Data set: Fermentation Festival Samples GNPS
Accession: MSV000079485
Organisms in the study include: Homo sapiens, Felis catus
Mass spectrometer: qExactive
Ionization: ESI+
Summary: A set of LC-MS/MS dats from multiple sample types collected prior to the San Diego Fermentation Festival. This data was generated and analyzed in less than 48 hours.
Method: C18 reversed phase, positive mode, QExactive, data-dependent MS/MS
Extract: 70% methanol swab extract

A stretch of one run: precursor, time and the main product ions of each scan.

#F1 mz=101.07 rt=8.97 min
101.0349 62
101.0713 100
101.0793 26
101.1077 47

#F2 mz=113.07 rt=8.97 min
113.0600 13
113.0713 57
113.0839 15
113.0904 88
113.1076 100

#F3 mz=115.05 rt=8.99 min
115.0504 53
115.0758 30
115.0870 36
115.0950 100
115.1232 20

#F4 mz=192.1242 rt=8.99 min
109.0763 16
110.0716 37
111.0794 21
112.0870 18
123.9643 3
124.0871 15
125.0823 3
134.0715 14
136.0873 4
148.0871 6
149.0820 14
150.0904 3
150.1025 19
151.0977 54
152.1055 17
165.1131 3
175.0978 36
192.1241 100

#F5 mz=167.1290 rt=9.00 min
107.0862 7
109.0763 34
110.0721 3
110.0840 7
111.0798 2
111.0921 7
112.0872 8
121.1017 3
123.0918 2
124.0870 18
125.0823 100
125.1073 2
126.1028 13
138.1024 7
149.0236 10
149.1331 3
150.1025 70
167.1290 68

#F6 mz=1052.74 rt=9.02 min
121.1014 1
154.0378 1
261.2709 1
433.8036 1
447.2691 1
505.3139 1
586.5884 1
655.1980 1
754.4824 1
755.5084 10
756.5087 22
758.5187 1
771.4983 6
772.5043 18
799.5305 7
800.5363 13
887.3528 1
1052.7439 100

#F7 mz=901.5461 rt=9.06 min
549.2128 3
562.2150 4
563.2282 100
579.2625 5
590.2163 2
602.5164 3
605.2412 3
622.2410 28
623.2493 70

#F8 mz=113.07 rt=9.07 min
113.0241 2
113.0600 9
113.0713 45
113.0837 12
113.0904 64
113.1075 100

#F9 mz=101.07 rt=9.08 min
101.0349 60
101.0713 100
101.0792 19
101.1078 37

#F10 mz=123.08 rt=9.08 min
123.0795 100
123.0918 77
123.1170 8

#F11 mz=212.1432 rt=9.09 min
120.0809 24
170.1900 9
181.1009 29
212.1433 100

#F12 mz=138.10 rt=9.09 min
110.0722 1
111.0917 8
121.0762 36
123.0792 1
138.1024 100

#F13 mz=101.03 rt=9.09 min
101.0350 56
101.0713 100
101.0792 18
101.1078 38

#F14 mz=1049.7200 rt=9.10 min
317.2085 5
356.1442 1
446.2385 1
474.8052 1
509.6866 1
610.9362 1
667.2797 1
755.5064 18
769.4850 27
771.5062 7
783.5421 5
795.4968 2
797.5149 11
1049.7260 100

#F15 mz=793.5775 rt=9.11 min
227.9285 1
313.2758 2
353.3062 2
383.2067 3
429.5041 1
497.3078 39
537.3389 16
631.5241 7
750.3533 1
793.5799 100

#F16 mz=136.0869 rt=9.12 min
107.0606 2
108.0561 1
109.0114 3
109.0763 29
119.0606 6
121.0636 1
136.0868 100

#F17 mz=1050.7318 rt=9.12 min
301.3329 3
374.3531 3
454.1970 3
461.2465 3
520.9895 3
564.9969 3
581.8589 3
710.7933 3
769.4822 12
770.4878 27
771.5131 3
772.4936 4
797.5151 3
798.5173 6
1050.7280 100

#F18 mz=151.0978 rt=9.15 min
107.0609 2
107.0858 9
109.0646 3
109.0762 8
110.0716 50
111.0794 70
124.0871 13
133.1014 3
134.0712 10
151.0977 100

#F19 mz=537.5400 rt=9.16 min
281.2947 23
282.2788 100
299.3051 14

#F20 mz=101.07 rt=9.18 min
101.0349 61
101.0713 100
101.0793 21
101.1077 40

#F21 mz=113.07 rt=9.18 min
113.0600 14
113.0712 50
113.0837 17
113.0904 82
113.1075 100

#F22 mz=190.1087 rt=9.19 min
102.0632 6
109.0762 42
110.0714 89
111.0793 38
111.0921 7
112.0872 40
124.0869 29
125.0825 7
134.0714 27
138.1020 7
149.0819 15
150.1022 39
151.0974 100
152.1054 33
165.1133 12
175.0978 53

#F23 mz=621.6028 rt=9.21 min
111.1492 3
116.8370 3
128.0575 3
211.0940 7
254.2479 3
258.1342 3
281.2949 35
282.2787 100
299.3053 42
427.0834 3

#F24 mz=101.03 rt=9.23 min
101.0349 72
101.0713 100
101.0792 29
101.1077 41

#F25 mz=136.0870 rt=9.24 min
107.0609 1
109.0109 1
109.0763 27
119.0605 6
121.0643 1
136.0869 100

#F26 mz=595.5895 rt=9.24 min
235.0849 6
267.0839 7
281.2943 32
282.2762 100
283.2816 95
299.3061 32
300.3086 38
311.3138 10
529.0020 7
551.1883 7

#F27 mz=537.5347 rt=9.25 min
281.2945 21
282.2786 100
299.3049 13

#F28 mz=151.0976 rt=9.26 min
105.0703 2
107.0857 12
109.0647 3
109.0762 9
109.1012 3
110.0715 52
111.0793 72
124.0870 14
133.1012 2
134.0708 9
151.0976 100

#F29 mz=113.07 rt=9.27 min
113.0600 9
113.0712 42
113.0837 11
113.0905 66
113.1075 100

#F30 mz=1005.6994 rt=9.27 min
121.1016 2
135.1167 1
309.2408 1
419.2400 2
437.2516 1
477.2787 4
725.4589 26
727.4741 36
753.4894 29
755.5043 9
1005.6982 100
